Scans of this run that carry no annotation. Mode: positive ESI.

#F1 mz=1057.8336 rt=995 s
strong (>30%): 1039.928 1040.819 1055.633
medium (5-30%): 406.351 704.730 760.448 785.793 801.436 803.526 806.725 814.697 971.917 996.441 1021.491 1032.025 1037.996 1038.762
weak (<5%): 995.267

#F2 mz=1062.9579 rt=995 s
strong (>30%): 1062.967
medium (5-30%): 1044.969 1060.894
weak (<5%): 723.818 782.658 783.650 785.657 802.842 887.849 888.926 915.875 916.952 933.905 934.946 1042.906 1043.762 1045.998 1046.941

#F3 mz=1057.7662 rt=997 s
strong (>30%): 1038.802 1039.898 1040.869 1055.633
medium (5-30%): 672.150 674.629 761.420 813.831 814.643 826.839 854.369 1001.237 1010.797 1021.617 1022.523 1030.259 1036.886 1037.793

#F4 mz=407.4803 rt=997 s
strong (>30%): 360.340
medium (5-30%): 361.373
weak (<5%): 362.437

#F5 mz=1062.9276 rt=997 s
strong (>30%): 1060.876
medium (5-30%): 782.678 915.811 935.046 1042.874 1044.094 1045.015 1045.892 1046.919
weak (<5%): 406.500 783.695 784.665 803.011 804.789 889.131 916.940 933.895 935.934

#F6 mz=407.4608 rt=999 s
strong (>30%): 360.403
medium (5-30%): 361.428
weak (<5%): 362.447

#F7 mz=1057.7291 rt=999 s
strong (>30%): 1021.612 1038.669 1040.038 1040.734 1055.789
medium (5-30%): 673.174 760.474 761.345 801.243 813.637 814.590 917.018 920.135 997.988 1020.834 1032.346 1041.402 1054.801

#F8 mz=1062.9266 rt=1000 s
strong (>30%): 1060.836
medium (5-30%): 782.608 934.072 1042.974 1043.930 1044.965 1045.828
weak (<5%): 723.758 783.634 800.981 887.947 889.067 915.948 916.882 935.148 1046.766

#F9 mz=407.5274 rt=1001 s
strong (>30%): 360.439
medium (5-30%): 361.445
weak (<5%): 362.418

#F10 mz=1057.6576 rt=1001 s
strong (>30%): 1038.747 1039.588 1040.819 1055.094 1055.896
medium (5-30%): 671.980 780.750 783.628 813.561 814.768 1009.303 1019.192 1020.400 1021.554 1032.009 1033.442 1037.258 1037.966

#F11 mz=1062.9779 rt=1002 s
strong (>30%): 1060.880 1062.986
medium (5-30%): 1044.990
weak (<5%): 782.742 783.668 802.790 887.888 915.912 916.905 934.013 934.965 1043.234 1044.273 1045.861 1046.866

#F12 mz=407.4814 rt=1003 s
strong (>30%): 360.421
medium (5-30%): 361.417
weak (<5%): 362.447

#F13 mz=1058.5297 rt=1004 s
strong (>30%): 1040.741
medium (5-30%): 782.562 1021.407 1022.294 1032.607 1033.995 1037.974 1038.883 1039.985 1041.860 1042.957 1055.771 1056.840
weak (<5%): 555.468 829.770 931.906 998.113 1034.855

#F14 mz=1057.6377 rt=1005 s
strong (>30%): 1038.198 1039.438 1040.651 1041.349 1054.889 1055.844
medium (5-30%): 368.427 673.555 760.451 780.724 801.376 813.689 911.724 997.184 1021.912 1022.829 1028.520 1036.913

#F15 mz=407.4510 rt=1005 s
strong (>30%): 360.359
medium (5-30%): 361.376

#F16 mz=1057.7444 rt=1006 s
strong (>30%): 761.672 1039.009 1039.958 1040.780 1055.166 1055.818
medium (5-30%): 672.316 674.069 760.629 801.250 813.818 864.394 997.490 1003.679 1021.905 1030.058 1037.486 1041.456

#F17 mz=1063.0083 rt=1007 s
strong (>30%): 1060.934
medium (5-30%): 782.748 783.630 1042.655 1043.747 1044.844 1045.997
weak (<5%): 623.892 784.654 889.115 915.232 915.957 916.946 933.890 935.109 1046.991

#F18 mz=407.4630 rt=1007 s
strong (>30%): 360.376
medium (5-30%): 361.420

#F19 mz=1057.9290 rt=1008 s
strong (>30%): 1038.252 1039.515 1040.745 1055.801
medium (5-30%): 554.753 638.240 757.289 760.428 761.455 780.735 781.552 798.368 813.797 920.108 929.085 1021.681 1022.766 1035.984

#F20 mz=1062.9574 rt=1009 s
strong (>30%): 1060.889 1062.970
medium (5-30%): 1043.606 1044.751 1045.872
weak (<5%): 450.336 782.741 783.821 802.798 914.662 916.011 916.820 933.944 993.757 1025.303 1027.309 1042.636 1046.896

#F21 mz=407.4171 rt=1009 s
strong (>30%): 360.402
medium (5-30%): 361.443

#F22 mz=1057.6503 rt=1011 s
strong (>30%): 760.325 761.374 780.546 1021.610 1038.162 1038.953 1039.715 1040.407 1041.125 1055.086 1055.948
medium (5-30%): 672.664 673.776 757.201 781.484 920.563 921.784 1026.816

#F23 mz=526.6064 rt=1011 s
strong (>30%): 509.533
medium (5-30%): 327.286 507.393 508.423 510.574
weak (<5%): 328.362 524.315

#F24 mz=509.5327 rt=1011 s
strong (>30%): 315.221 327.248
medium (5-30%): 177.191 221.164 239.051 265.243 271.262 272.339 283.246 309.143 316.221 328.341 421.341 422.389 465.438 489.494 490.437 507.444

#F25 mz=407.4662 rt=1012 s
strong (>30%): 361.444
weak (<5%): 363.357 389.299 391.469

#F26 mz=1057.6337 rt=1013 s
strong (>30%): 760.628 780.591 1038.702 1040.176 1041.112 1055.343
medium (5-30%): 406.438 759.722 761.709 979.768 1010.880 1020.692 1025.572 1027.085 1030.535 1033.858 1037.602 1041.739

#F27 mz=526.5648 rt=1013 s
strong (>30%): 509.373
medium (5-30%): 327.247 507.472 510.438
weak (<5%): 506.699

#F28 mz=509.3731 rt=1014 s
strong (>30%): 133.088 315.116 327.229
medium (5-30%): 177.186 221.219 265.156 271.278 309.240 328.333 465.530 489.299 490.429 507.355
weak (<5%): 239.126 283.207 316.319 403.134 491.461

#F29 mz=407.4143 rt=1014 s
strong (>30%): 360.373

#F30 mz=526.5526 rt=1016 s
strong (>30%): 509.443 510.442
medium (5-30%): 327.251 507.395
weak (<5%): 328.315 508.451

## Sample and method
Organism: Halalkaliarchaeum desulfuricum
Instrument: LTQ XL
Material: archaeal biomass lipid extract
Setting: hypersaline lake isolate
Title: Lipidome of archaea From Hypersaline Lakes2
